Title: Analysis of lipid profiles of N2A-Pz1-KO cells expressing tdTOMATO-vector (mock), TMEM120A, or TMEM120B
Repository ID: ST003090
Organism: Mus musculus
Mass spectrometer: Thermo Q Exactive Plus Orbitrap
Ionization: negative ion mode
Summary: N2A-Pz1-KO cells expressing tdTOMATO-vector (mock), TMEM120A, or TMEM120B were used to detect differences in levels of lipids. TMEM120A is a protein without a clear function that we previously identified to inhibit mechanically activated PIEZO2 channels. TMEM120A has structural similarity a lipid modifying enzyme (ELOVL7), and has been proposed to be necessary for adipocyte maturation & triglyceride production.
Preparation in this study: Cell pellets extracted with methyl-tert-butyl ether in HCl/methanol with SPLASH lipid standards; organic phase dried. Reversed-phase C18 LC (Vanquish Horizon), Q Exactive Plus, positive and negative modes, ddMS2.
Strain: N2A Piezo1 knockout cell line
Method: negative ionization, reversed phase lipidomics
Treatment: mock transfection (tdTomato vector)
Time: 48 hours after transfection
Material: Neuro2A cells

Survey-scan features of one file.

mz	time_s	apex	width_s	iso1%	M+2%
423.3054	723	4.7e4	10	-	-
521.3611	723	6.1e4	15	-	-
551.0318	723	5.7e4	24	-	-
808.5731	723	5.3e4	6	-	-
470.7561	724	5.9e4	23	50	-
393.1717	724	5.5e4	9	-	-
801.4920	725	5.3e4	13	-	-
781.4896	725	4.6e4	7	-	-
720.4915	725	1.7e5	16	-	-
469.0292	725	1.3e5	23	-	-
822.5527	725	8.6e4	9	-	-
731.5355	725	5.5e4	9	-	-
487.4004	725	4.7e4	10	-	-
206.0071	726	1.3e5	21	-	-
449.0417	726	1.0e5	22	-	-
373.0104	726	1.0e5	23	-	-
835.5915	726	8.8e4	7	-	-
796.5733	726	6.7e4	10	43	-
285.0355	727	2.8e5	26	14	-
337.3111	727	5.0e4	12	-	-
226.0577	727	1.8e5	30	-	-
600.4284	727	6.1e4	4	41	-
367.0386	728	1.8e5	27	-	-
539.4145	728	2.1e5	8	-	-
931.4971	728	4.3e4	7	-	-
633.4373	729	1.3e5	6	42	-
563.3914	729	1.1e5	9	-	-
734.4986	729	9.6e4	5	-	-
620.4146	729	8.0e4	5	-	-
693.2807	729	5.8e4	2	-	-
644.3910	729	5.3e4	7	-	-
794.5065	729	5.1e4	4	-	-
855.5067	729	1.6e5	9	-	-
611.2769	729	1.1e5	4	-	-
515.2576	729	6.3e4	2	-	-
607.4214	729	5.8e4	6	41	-
780.5422	730	3.3e5	8	59	-
934.2996	730	1.4e5	8	-	-
482.2544	730	1.3e5	13	-	-
505.2285	730	8.3e4	2	-	-
769.5049	730	7.9e4	9	-	-
432.3395	730	7.0e4	3	-	-
809.5036	730	6.2e4	2	-	-
310.2831	730	5.3e4	13	-	-
387.2960	730	3.2e5	9	-	-
509.2858	730	2.3e5	5	-	-
827.5075	730	1.5e5	7	-	-
204.0359	730	1.5e5	38	-	-
402.3077	730	1.2e5	3	-	-
437.2747	730	1.2e5	2	-	-
795.5055	730	1.2e5	7	-	-
233.1547	730	1.1e5	18	-	-
643.4894	730	9.3e4	3	-	-
211.1340	730	6.0e4	5	-	-
450.2450	731	1.7e5	3	-	-
834.5885	731	1.7e5	10	-	-
445.0635	731	1.6e5	15	-	-
429.3201	731	1.5e5	4	-	-
343.2196	731	1.4e5	3	-	-
467.0059	731	1.2e5	3	-	-
403.3044	732	3.4e5	18	-	-
348.2806	732	3.2e5	11	-	-
347.2881	732	2.5e5	2	-	-
617.5517	732	8.4e4	3	-	-
441.2534	732	2.0e5	9	-	-
382.2446	732	1.4e5	4	-	-
433.2549	732	1.2e5	5	-	-
266.1513	733	2.2e5	10	-	-
445.3535	733	1.8e5	10	-	-
490.8919	733	1.4e5	4	-	-
284.4180	733	1.4e5	6	-	-
460.2915	733	3.4e5	8	-	-
693.4733	733	3.4e5	9	-	-
387.3287	733	3.1e5	12	-	-
283.3182	733	2.6e5	13	-	-
565.5204	733	2.4e5	13	-	-
617.4194	733	1.1e5	11	-	-
808.5084	734	3.5e5	9	-	-
793.5051	734	3.4e5	8	-	-
216.0384	734	1.9e5	9	-	-
407.3143	734	1.8e5	6	-	-
321.2799	734	1.7e5	13	-	-
211.0975	734	1.2e5	10	-	-
369.2454	734	1.0e5	6	-	-
361.2766	734	3.4e5	15	-	-
459.2924	734	3.3e5	8	-	-
430.3396	734	2.5e5	9	-	-
443.0664	734	2.1e5	41	-	-
234.0260	734	1.9e5	7	-	-
867.5211	734	1.2e5	11	-	-
312.1717	735	2.4e5	5	-	-
1056.5410	735	2.3e5	11	-	-
821.5257	735	2.1e5	9	-	-
530.2766	735	1.9e5	14	-	-
534.0001	735	1.6e5	4	-	-
628.5930	735	1.5e5	6	-	-
754.5306	735	3.3e5	9	-	-
909.5382	735	3.0e5	7	-	-
284.1152	735	2.8e5	8	-	-
219.0302	735	2.5e5	11	-	-
